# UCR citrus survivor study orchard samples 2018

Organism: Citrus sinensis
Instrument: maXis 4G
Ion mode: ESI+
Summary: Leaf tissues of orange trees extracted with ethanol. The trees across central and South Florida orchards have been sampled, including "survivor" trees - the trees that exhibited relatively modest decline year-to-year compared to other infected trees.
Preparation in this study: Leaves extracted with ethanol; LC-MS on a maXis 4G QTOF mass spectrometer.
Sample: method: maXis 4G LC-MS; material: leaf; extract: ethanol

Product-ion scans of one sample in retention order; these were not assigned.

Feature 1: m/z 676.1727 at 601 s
mass	123.1126	196.0578	199.1351	215.0699	325.0468	349.1439	365.1897	435.2039	520.1371	572.1109	584.0625	594.1703	600.0400	600.1562	601.1644	602.1538	603.1557	611.6540	618.1557	619.1599	644.0978	644.1462	645.1465	646.1440	673.4855	673.6660	674.1492	676.1720
INTENSITY	39	33	29	32	33	33	37	39	34	38	31	107	30	553	219	365	135	34	29	46	38	273	131	100	29	50	67	1000

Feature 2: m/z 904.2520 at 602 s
mass	135.0834	217.1173	494.1664	575.1393	578.1773	594.1675	596.1727	600.1545	601.1600	602.1557	603.1676	604.1572	622.1731	644.1558	647.1484	673.1622	673.6462	674.1715	674.6614	675.1575	676.1731	677.1743	678.1765	679.1815	686.1349	696.1769	707.5846	712.1516
INTENSITY	37	33	41	37	42	66	38	556	90	242	72	35	33	35	43	48	41	78	67	77	1000	313	406	133	46	43	38	34

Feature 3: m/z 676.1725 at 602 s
mass	95.0507	195.1013	308.0611	479.1305	494.1437	496.1342	525.2046	550.2826	553.3903	573.3596	594.1713	596.1667	600.1584	601.1585	602.1503	603.1662	616.1682	644.1478	644.9289	645.1287	645.1639	646.1459	647.1420	659.6287	673.6693	674.1623	674.6552	676.1720
INTENSITY	43	36	40	38	39	56	44	37	42	37	73	67	967	285	244	119	87	386	36	82	60	141	77	36	50	45	52	1000

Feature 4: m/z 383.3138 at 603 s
mass	90.9768	135.0751	143.0701	183.0776	187.0788	188.0404	211.0770	214.0976	215.0337	216.1105	225.0910	241.0999	257.0804	271.0991	275.1324	288.7944	303.0529	311.1409	313.1421	314.1463	321.0169	327.1318	339.9553	381.1552	381.2108	381.2578	381.3062	383.3140
INTENSITY	13	15	14	28	15	19	13	17	13	13	13	13	29	22	23	24	15	14	157	40	15	14	21	19	39	21	13	1000

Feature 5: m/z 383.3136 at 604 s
mass	97.0651	107.0103	113.0563	137.0583	151.0748	177.0153	199.0780	203.0691	213.0690	215.0728	217.0770	241.3003	255.1013	257.0789	271.0934	285.1109	311.1532	313.1431	314.1453	315.1539	321.1382	352.9798	371.0953	371.2191	379.0733	381.1887	381.3003	383.3134
INTENSITY	15	19	17	17	17	16	15	15	19	22	14	15	15	59	18	15	21	109	15	15	17	21	17	16	22	30	103	1000

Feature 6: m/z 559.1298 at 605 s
mass	81.0678	111.1161	113.0409	135.1031	163.0727	193.0220	199.0367	200.1058	223.0638	224.0655	225.0633	229.0864	251.0692	282.8861	300.0539	301.0537	319.0727	335.1290	371.1103	372.1030	373.1079	416.3684	419.0576	552.7346	557.2936	557.3990	557.4344	559.1322
INTENSITY	27	29	19	19	19	27	24	19	52	20	21	20	44	20	20	20	27	21	20	37	29	21	23	21	33	30	47	1000

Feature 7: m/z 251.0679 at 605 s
mass	115.9636	117.9486	123.1136	126.0280	149.9487	155.9750	159.9744	162.9738	174.0578	191.1430	192.0004	193.9980	195.0651	195.0948	208.1422	209.0833	209.1171	212.9706	229.0422	237.0009	251.0677
INTENSITY	138	126	115	175	93	112	115	123	145	119	186	97	108	86	115	134	123	48	82	82	1000

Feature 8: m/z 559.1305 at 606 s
mass	93.0545	112.0299	135.1217	183.0299	193.0870	211.0965	211.9943	225.0594	226.0418	237.1459	243.0955	245.1636	252.9434	261.1790	266.0664	269.0835	289.0514	311.1426	341.3114	373.0970	378.2973	442.2354	447.1137	448.8947	556.6459	557.2977	557.3670	559.1327
INTENSITY	29	82	30	29	38	52	35	40	40	29	58	35	33	30	31	41	44	36	33	46	49	49	34	30	32	54	44	1000

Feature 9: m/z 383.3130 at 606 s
mass	119.0877	121.9692	123.0482	125.0556	169.0336	173.0592	177.1211	188.0363	203.0375	215.0365	229.0886	237.1139	243.0605	243.1065	257.0813	259.0919	271.0922	275.1112	297.1024	313.1422	314.1438	315.1463	342.8369	358.1968	364.7979	381.1890	381.2951	383.3124
INTENSITY	31	23	38	23	23	32	23	25	23	55	40	29	22	25	74	29	40	23	26	147	70	23	24	23	44	44	289	1000

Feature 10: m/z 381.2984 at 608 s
mass	179.0693	185.0098	191.0025	195.1035	209.0807	209.1151	211.0209	251.0881	257.0792	267.0903	313.1427	314.1169	314.1458	336.1571	337.1683	338.1605	339.1869	340.1862	340.2636	341.1777	357.1552	357.1899	359.1985	364.7876	365.3379	379.1367	379.1747	381.2968
INTENSITY	127	222	151	157	127	142	107	118	157	107	1000	121	240	130	172	107	139	118	142	281	107	373	189	107	124	169	136	766

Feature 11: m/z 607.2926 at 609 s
mass	125.0538	282.2152	320.9527	327.2265	327.6950	339.2206	341.2282	345.2350	349.1424	350.1509	366.1641	381.2996	434.2553	447.2198	448.1764	460.2297	465.2370	473.2145	481.4285	484.2625	505.2240	519.2367	533.2650	535.2704	547.2219	549.2803	591.4629	607.2968
INTENSITY	74	66	72	117	54	137	135	79	363	116	63	80	59	84	56	70	63	63	63	90	70	76	114	112	77	73	59	1000

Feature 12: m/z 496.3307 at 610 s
mass	147.1199	165.0532	191.1107	194.0482	229.0846	251.0666	252.0727	259.1026	265.0845	266.0843	267.0987	268.1022	269.0785	278.1028	285.1065	286.0112	291.1273	320.9496	357.1216	367.0999	431.3556	434.9437	450.0271	454.2140	466.9145	493.2103	494.5648	496.3338
INTENSITY	140	136	144	116	136	980	124	120	904	220	1000	136	272	184	164	128	148	128	152	116	188	192	124	116	160	152	116	572

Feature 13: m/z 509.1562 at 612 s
mass	125.0186	153.0563	163.1481	179.0649	211.0756	213.0615	251.0678	252.0646	254.1125	259.0997	265.0250	265.0816	266.0876	267.1041	267.2718	269.0828	281.0802	282.0829	283.0933	283.1185	287.9950	299.0906	329.8885	339.0266	348.9931	465.2383	507.2724	507.3293
INTENSITY	66	68	77	74	77	63	639	129	63	77	63	197	72	63	83	107	1000	66	72	66	81	149	68	64	68	79	90	66

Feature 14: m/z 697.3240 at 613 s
mass	173.0209	197.1105	221.1603	237.0976	240.1296	251.0787	251.1150	252.1223	253.1315	279.1098	283.1049	297.1296	337.1610	353.1074	456.1552	505.1377	507.1221	547.1270	563.2231	592.1477	620.1391	623.2313	651.1949	651.2815	652.1686	652.2855	653.1652	654.1723
INTENSITY	87	117	95	137	87	99	103	115	229	111	115	93	129	105	103	103	91	97	137	300	87	133	133	1000	145	624	99	111

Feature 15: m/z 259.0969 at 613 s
mass	161.0613	171.0815	173.0592	177.0535	189.0528	190.0581	199.0703	201.0544	202.0254	202.0635	203.0718	205.0497	206.0539	213.0549	216.0788	217.0500	217.0855	217.1425	226.0617	227.0708	228.0741	229.0496	230.0524	231.0582	231.1012	243.0647	244.0742	259.0982
INTENSITY	27	14	20	12	45	12	9	38	23	10	10	62	10	18	14	55	15	12	10	44	11	186	31	10	12	27	24	1000

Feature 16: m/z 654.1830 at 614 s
mass	420.2280	475.0973	491.1206	492.1105	492.2032	494.1484	495.1549	503.2561	504.1301	506.1180	508.1140	520.1319	521.1317	522.1384	547.1277	548.1345	549.1244	550.1326	565.2471	566.2457	592.1542	593.1534	594.1650	595.1729	596.1640	597.1658	652.1758	654.1816
INTENSITY	120	127	205	160	147	615	233	227	156	216	198	315	197	262	167	140	161	139	900	250	582	239	1000	515	394	267	893	761

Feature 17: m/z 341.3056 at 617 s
mass	83.0873	85.1013	95.0852	97.1022	109.1002	114.0650	119.0852	123.1152	131.0847	137.0928	156.0734	159.1381	193.0840	201.1592	203.0308	210.0925	213.0568	229.0841	231.0905	253.1420	255.2393	256.1207	282.9875	285.2807	303.2926	339.1314	339.1678	341.3012
INTENSITY	74	74	45	62	68	46	55	64	36	42	51	37	33	58	74	62	43	85	48	33	45	39	33	42	51	70	42	1000

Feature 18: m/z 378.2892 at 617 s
mass	84.0139	112.0267	121.0608	130.9986	165.1560	180.0880	219.0169	223.0505	224.0102	239.1073	243.0646	243.0984	245.1613	259.0839	271.0963	279.0992	297.1090	322.9902	323.2295	332.6532	341.2395	341.3027	345.2206	353.2208	359.2446	361.2778	365.7494	378.2892
INTENSITY	156	117	90	224	87	87	90	90	93	115	153	98	123	96	93	98	98	93	254	90	276	161	93	96	251	117	131	1000

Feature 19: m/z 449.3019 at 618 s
mass	90.9773	97.0990	98.9854	112.0493	116.0720	139.1476	150.0905	155.0098	183.0417	184.0563	203.1795	225.0742	266.0888	307.0827	313.2547	347.8840	363.0134	371.0430	381.2914	389.2293	403.2135	405.9633	414.1230	429.3340	430.1815	447.2713	447.3020	447.3593
INTENSITY	68	84	61	53	72	84	68	293	1000	66	74	72	72	62	55	55	82	59	100	70	62	70	78	82	61	68	104	55

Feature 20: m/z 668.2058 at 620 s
mass	465.1107	467.1191	468.1200	478.1240	479.1213	491.0890	492.0963	493.1009	493.1367	494.1522	495.1030	495.1569	496.1534	506.1141	507.1209	508.1144	520.1341	521.1398	522.1278	523.1448	524.1410	537.1704	594.1689	595.1715	595.2733	596.1675	597.1761	668.2071
INTENSITY	34	50	30	76	62	36	155	52	34	476	57	147	197	220	117	59	43	62	49	31	36	47	1000	294	29	439	132	530

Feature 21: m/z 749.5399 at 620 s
mass	118.0874	124.9370	128.9548	136.1227	153.1214	235.0907	245.1867	293.0664	293.2133	294.0666	313.2775	325.0670	343.1725	377.1060	417.1232	421.3720	489.3139	494.4268	507.2105	512.2898	538.3912	548.2448	577.5023	599.2956	600.1619	635.7988	746.6177	749.5397
INTENSITY	21	18	17	19	22	20	17	35	19	27	40	17	17	19	23	18	17	17	17	22	19	19	17	28	20	18	22	1000

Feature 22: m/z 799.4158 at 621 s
mass	107.0861	123.1171	148.9974	185.8721	197.0836	223.0362	337.1319	337.2745	338.2782	359.2457	363.2896	423.3116	445.1327	457.3068	463.1512	475.3333	485.2636	486.2700	487.2717	490.2970	544.0804	555.4271	635.2772	636.2836	657.2679	771.9514	797.5038	799.4197
INTENSITY	24	23	366	20	27	29	37	253	36	23	20	20	22	25	21	45	1000	179	36	21	24	22	29	22	36	21	28	106

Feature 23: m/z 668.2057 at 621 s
mass	179.1075	237.1398	262.9338	350.1545	479.1287	481.1129	492.0992	493.0940	493.1349	494.1483	495.1097	495.1591	496.1141	496.1536	497.1563	506.1112	507.1325	508.1108	509.1231	520.1287	522.1351	537.1832	539.1633	594.1735	595.1683	596.1715	597.1727	668.2112
INTENSITY	54	80	62	55	84	57	138	62	60	609	58	190	91	291	73	239	67	111	67	67	99	70	99	1000	368	476	270	519

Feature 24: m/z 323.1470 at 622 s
mass	95.0851	105.0684	121.0612	123.0376	137.0559	140.0647	163.1183	181.0548	192.0700	224.0881	228.0402	237.1141	238.0603	241.0595	243.0980	251.0809	253.0825	271.1014	273.1197	281.0811	282.0833	296.6832	298.1191	303.0504	307.2594	311.1274	321.1165	323.1481
INTENSITY	33	44	35	33	50	41	36	33	38	34	41	34	65	92	50	44	41	90	40	275	95	46	41	34	34	40	36	1000

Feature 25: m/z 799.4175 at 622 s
mass	82.9460	148.9971	177.0548	203.1838	227.0045	232.0576	283.0273	314.1854	337.1380	337.2854	429.0717	438.2019	485.2653	486.2466	487.1906	503.2024	511.2812	572.6685	574.2563	574.2770	575.2776	636.1765	643.1848	651.2857	652.2816	653.2986	734.4213	787.5851
INTENSITY	142	424	127	106	112	179	115	155	118	130	127	124	1000	155	118	182	151	112	139	167	161	124	112	146	279	170	124	109

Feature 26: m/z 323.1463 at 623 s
mass	116.9675	124.1211	159.0466	185.0614	191.1424	193.0854	205.0477	220.8606	237.1208	239.0673	241.0505	241.0820	243.0722	252.8836	253.0703	267.0933	275.1584	281.0783	282.0834	283.0874	284.3060	294.0735	297.1094	299.0894	300.0957	321.1420	321.2057	323.1504
INTENSITY	61	54	47	50	79	49	68	54	77	45	101	52	70	92	63	56	45	295	81	43	63	43	45	153	49	47	47	1000

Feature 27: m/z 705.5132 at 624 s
mass	81.0720	95.0851	109.0976	134.9514	163.0711	163.1497	165.0493	197.0776	199.0735	235.1381	257.1201	272.9362	315.0280	349.1408	351.1859	381.2963	475.2791	479.2108	491.2507	532.1766	551.1357	577.5059	671.4011	682.7516	687.2573	703.4698	703.5034	705.5103
INTENSITY	113	82	105	89	105	155	82	137	82	87	84	87	82	221	82	171	97	105	92	103	95	134	118	103	92	87	108	1000

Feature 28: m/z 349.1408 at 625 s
mass	81.0312	129.1255	135.1164	137.0253	147.0617	178.0924	178.8690	200.0444	201.0557	225.9969	235.1278	237.1085	251.0914	258.0419	275.9803	278.8988	279.1412	295.1362	299.0930	307.1567	313.1845	347.1867	349.1446
INTENSITY	78	57	61	59	37	41	52	44	26	74	44	48	102	52	81	57	63	102	72	57	39	183	1000

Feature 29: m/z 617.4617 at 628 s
mass	137.0602	169.1318	209.0889	227.0051	229.0849	249.1069	254.0256	258.0184	353.1294	369.0813	391.0456	395.0564	395.0898	400.6558	403.2025	445.4360	453.3537	475.3770	506.9468	508.1949	530.0211	545.8817	585.4188	592.1498	595.1499	598.1925	615.3446	617.4600
INTENSITY	110	129	125	114	121	167	117	125	136	155	133	121	136	182	117	117	129	114	201	170	117	151	148	121	121	125	114	1000

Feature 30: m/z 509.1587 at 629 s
mass	89.0584	115.9563	140.0680	189.0465	191.9639	219.0819	221.0330	225.0502	226.9135	227.0515	229.0810	251.0678	256.2641	265.0817	266.0932	267.0962	269.0900	281.0802	282.0871	299.0934	328.0904	333.1063	349.1991	364.9218	396.2369	401.3651	506.2632	507.4314
INTENSITY	153	92	89	125	117	100	94	125	117	108	144	664	122	386	103	139	136	1000	192	86	108	89	89	92	117	86	122	111

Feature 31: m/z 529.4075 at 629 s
mass	107.0505	113.0609	118.0853	147.1229	151.1125	189.9786	195.1005	231.0698	237.1090	240.9780	245.1203	253.1935	267.1093	283.1227	325.0988	341.3215	382.1471	389.0268	401.1155	401.1767	414.2402	415.9933	424.9323	459.2143	511.3885	526.2693	527.2513	529.4087
INTENSITY	7	11	6	8	6	6	8	7	14	6	6	7	8	7	7	11	8	7	6	6	12	8	7	6	7	9	9	1000

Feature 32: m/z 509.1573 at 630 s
mass	113.0575	133.0836	135.1195	177.1194	187.1145	188.9944	216.9252	239.1502	243.8363	244.9766	248.2402	251.0661	252.0689	265.0844	266.0938	267.0956	267.1227	269.0789	281.0785	282.0826	283.0674	285.1149	299.0866	300.0324	300.0957	357.7222	465.2207	507.3226
INTENSITY	98	103	83	98	81	88	90	81	83	100	86	526	264	369	186	88	98	174	1000	592	90	120	279	86	164	95	103	86

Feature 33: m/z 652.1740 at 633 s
mass	138.0629	229.0923	329.7664	366.0467	393.1462	412.1094	475.0959	487.2140	491.1289	494.1423	503.1313	504.2427	506.1339	520.1081	522.5422	532.2195	537.2594	547.1171	548.1188	549.1168	564.1618	565.2596	566.2832	592.1492	594.1512	606.2836	610.3244	613.4399
INTENSITY	386	633	495	544	386	485	1000	564	426	465	416	554	485	465	386	406	594	614	465	495	713	732	396	950	732	574	465	475

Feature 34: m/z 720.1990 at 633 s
mass	123.0455	201.0213	235.1273	268.0886	348.2836	360.1269	371.1156	406.1975	433.1604	493.5609	521.1256	549.1469	564.1512	570.0963	599.3239	600.1488	601.9923	608.3022	614.1176	632.1643	633.1913	641.3228	643.1466	672.0827	675.1581	677.1716	717.5070	720.1981
INTENSITY	71	60	89	60	87	71	70	79	68	70	96	71	70	58	62	58	66	66	106	75	73	96	73	58	75	77	60	1000

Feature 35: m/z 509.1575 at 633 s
mass	95.0837	149.0540	154.0427	187.0753	202.0827	204.0584	223.0822	229.0934	237.0044	237.1158	249.1091	251.0661	252.0677	265.0864	267.0948	281.0762	282.0776	329.0050	360.0701	377.1959	382.1678	395.1968	401.1325	439.1701	442.2302	465.3650	506.3481	507.3131
INTENSITY	89	115	121	134	83	89	156	89	118	121	131	761	83	685	169	1000	169	99	92	102	102	92	105	108	92	159	89	105

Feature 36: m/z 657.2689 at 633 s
mass	97.0992	218.1624	229.0902	267.0787	320.8244	324.1737	329.1542	339.1989	349.1465	361.2427	407.2274	409.1838	415.3839	493.1034	493.2568	523.1415	524.3813	566.1729	576.1620	578.1584	594.1586	595.1487	596.1552	654.1733	654.3115	655.1763	655.3331	657.2725
INTENSITY	164	214	244	164	174	174	219	189	403	229	199	169	189	373	209	219	219	274	313	259	463	224	264	1000	866	303	224	746

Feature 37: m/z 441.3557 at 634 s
mass	97.0628	109.1016	111.1145	123.0410	136.0836	144.0910	154.0963	177.0917	211.1308	213.0343	214.9823	215.1060	236.1402	245.2287	281.1400	294.1679	314.2791	315.2143	362.0561	386.0848	389.9270	411.0709	425.0951	426.0871	427.1456	427.1973	439.2498	441.3559
INTENSITY	13	27	11	16	15	12	14	17	14	13	17	12	11	13	11	11	13	13	11	13	13	16	17	11	15	11	422	1000

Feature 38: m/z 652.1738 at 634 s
mass	88.0842	133.0999	135.1153	137.0587	184.8868	263.0681	264.0189	279.1826	349.1498	369.1925	391.1821	393.2883	396.2790	433.1962	461.1941	493.1033	496.1671	506.1295	508.1176	520.1415	522.1321	549.2373	585.4113	594.1573	605.2819	609.3010	621.1410	652.1790
INTENSITY	310	365	397	865	333	373	294	365	325	317	317	325	294	294	381	302	611	444	437	468	294	333	310	881	310	405	333	1000

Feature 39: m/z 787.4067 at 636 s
mass	117.0703	150.9693	275.2011	349.2450	431.1947	433.2009	434.1938	443.1915	447.2193	448.2298	460.1892	475.2123	476.2166	477.2177	530.2275	535.2328	536.2353	575.2559	576.2788	577.2802	604.2670	608.2918	609.4485	610.4515	635.2808	636.2932	637.3041	638.3052
INTENSITY	43	40	48	52	59	84	52	46	142	44	51	192	101	79	42	285	88	67	198	56	68	46	47	57	79	1000	417	82

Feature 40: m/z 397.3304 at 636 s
mass	118.9123	131.0017	159.1178	163.0737	167.1046	168.0994	172.9908	199.0892	203.1660	207.1687	211.0785	211.9960	224.8355	227.0972	229.0390	237.0778	250.0645	251.0960	255.2271	300.0341	317.8324	333.0257	333.1764	338.2101	349.0481	387.1710	395.2139	397.3313
INTENSITY	102	70	68	70	86	57	86	86	65	91	91	78	57	81	62	60	78	107	96	122	65	78	60	60	91	148	83	1000

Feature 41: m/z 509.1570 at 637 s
mass	81.0687	97.0069	131.0663	213.0518	226.9556	245.8916	251.0694	265.0823	267.0868	268.1065	269.0786	281.0787	282.0864	283.1982	292.1571	299.0906	377.2005	380.0630	387.6617	415.7518	447.0821	455.1636	474.4323	483.3766	492.3903	506.3787	507.2456	507.3839
INTENSITY	117	201	117	154	117	107	475	528	161	130	187	1000	254	107	107	124	134	114	144	117	114	110	157	127	164	207	161	201

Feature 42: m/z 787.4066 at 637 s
mass	108.0466	115.0741	147.0840	211.0920	230.8209	335.2616	366.2071	432.1933	446.1594	447.2229	475.2091	476.2310	480.2552	503.2129	535.2534	536.2292	573.0447	575.2544	576.2601	577.2894	604.2747	609.4570	635.2834	636.2945	637.3024	638.1517	638.2916	785.5343
INTENSITY	83	59	64	76	61	75	79	71	61	69	214	75	64	85	99	103	61	75	58	76	92	107	123	1000	204	79	115	91

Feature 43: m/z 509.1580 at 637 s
mass	110.1032	115.0692	131.0468	139.0795	140.8946	211.0535	218.8297	229.1423	234.0811	251.0707	252.0652	253.1401	258.9453	265.0812	267.0989	269.0837	281.0478	281.0817	282.0561	282.0804	299.0905	300.0972	334.8612	371.0396	422.1976	486.8228	507.2415	507.4086
INTENSITY	87	84	106	82	92	106	87	84	108	375	116	95	140	216	106	237	124	1000	156	182	92	129	106	108	82	103	82	195

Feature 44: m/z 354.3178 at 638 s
mass	77.0056	81.0687	95.0180	97.0459	98.0404	101.0441	107.9652	125.0306	131.0875	136.1221	139.1113	151.1147	187.1490	191.1062	204.0364	221.1773	237.1119	265.1414	287.0609	295.1492	295.2976	313.2936	331.0196	331.3075	332.3123	336.2943	352.1793	352.3548
INTENSITY	562	169	110	146	155	128	100	119	128	132	178	196	132	178	146	160	201	100	151	155	155	352	128	1000	119	146	110	123

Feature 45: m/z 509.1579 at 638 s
mass	105.0093	153.0538	175.9425	183.0377	185.1171	211.0859	214.0621	231.0805	231.1546	251.0689	264.9950	265.0884	266.0890	268.0974	269.0901	270.0985	279.1465	280.1335	281.0786	282.0846	299.0928	300.0972	380.2462	392.1309	417.3346	437.3657	461.1263	507.2299
INTENSITY	123	110	104	123	104	101	97	110	114	529	127	315	195	97	156	166	104	140	1000	169	299	159	110	110	104	140	101	214

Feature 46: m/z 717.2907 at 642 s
mass	131.0490	205.1995	233.2137	268.8214	286.0373	304.2546	342.1295	498.1966	505.2578	515.1837	557.2141	557.2620	601.2396	602.2571	607.2764	612.2494	613.2521	628.2149	629.2677	630.2781	631.2822	632.2973	641.2946	657.2769	671.1891	685.2689	715.5005	717.2899
INTENSITY	36	45	37	45	36	45	36	43	43	36	37	80	53	69	52	86	78	104	248	270	106	45	37	64	37	53	43	1000

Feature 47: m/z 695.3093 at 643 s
mass	123.0832	124.9392	190.8982	195.0636	209.0759	240.0383	335.1819	389.1752	400.1358	440.2597	461.2073	462.1815	505.2041	508.2419	515.2087	561.2394	562.2485	565.0967	581.3032	593.2806	607.3074	608.3049	609.3023	635.2961	636.3018	640.2015	650.3119	695.3047
INTENSITY	249	199	172	190	190	204	222	249	186	299	262	199	235	258	253	213	186	195	186	281	213	738	199	249	226	235	235	1000

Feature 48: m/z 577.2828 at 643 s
mass	94.0741	99.0771	115.0325	125.0553	199.0211	253.1030	267.2094	267.2476	296.0124	317.1262	328.1509	349.1377	350.1465	389.1745	392.0902	419.1629	419.2311	421.2368	431.1804	433.2074	433.2413	521.2546	521.2979	535.2917	549.2812	550.2535	561.2901	577.2795
INTENSITY	117	88	98	181	85	100	102	95	85	117	88	1000	276	90	90	88	129	178	98	273	88	100	219	95	110	112	400	737

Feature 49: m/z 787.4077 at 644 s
mass	185.0714	283.1097	432.1882	433.2011	445.1697	447.2162	459.2129	461.2322	462.2199	473.1950	474.2117	475.2119	476.2119	488.2251	503.2093	535.2366	536.2369	547.2372	561.2501	562.2493	575.2626	576.2774	604.2465	635.2872	636.2928	637.2983	638.2987	787.4094
INTENSITY	33	33	38	88	33	52	33	47	38	54	40	245	63	38	68	194	87	42	53	42	106	63	33	189	1000	399	105	58

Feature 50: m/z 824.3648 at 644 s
mass	388.1813	405.1999	419.2149	420.2250	431.1856	433.2311	434.2439	445.1938	446.2047	452.2294	460.2258	461.2335	462.2460	475.2159	477.2317	492.2538	494.2623	505.2273	506.2266	515.2466	519.2441	520.2457	560.2340	591.2630	592.2699	593.2684	821.4895	824.3697
INTENSITY	136	136	152	172	145	175	147	143	193	163	850	564	211	156	195	567	161	456	190	168	152	762	138	857	1000	240	152	653

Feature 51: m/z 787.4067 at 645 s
mass	277.2125	417.1766	433.1971	446.1740	447.2162	448.2221	461.2256	475.2136	476.2114	477.2288	488.2185	489.2328	503.2025	535.2300	536.2399	537.2458	549.2450	575.2631	576.2752	577.2812	578.2883	605.2823	621.2673	635.2892	636.2933	637.2954	638.2902	787.4133
INTENSITY	33	40	37	37	137	38	34	153	120	44	31	53	36	239	77	47	40	101	217	68	38	32	51	229	1000	474	75	37
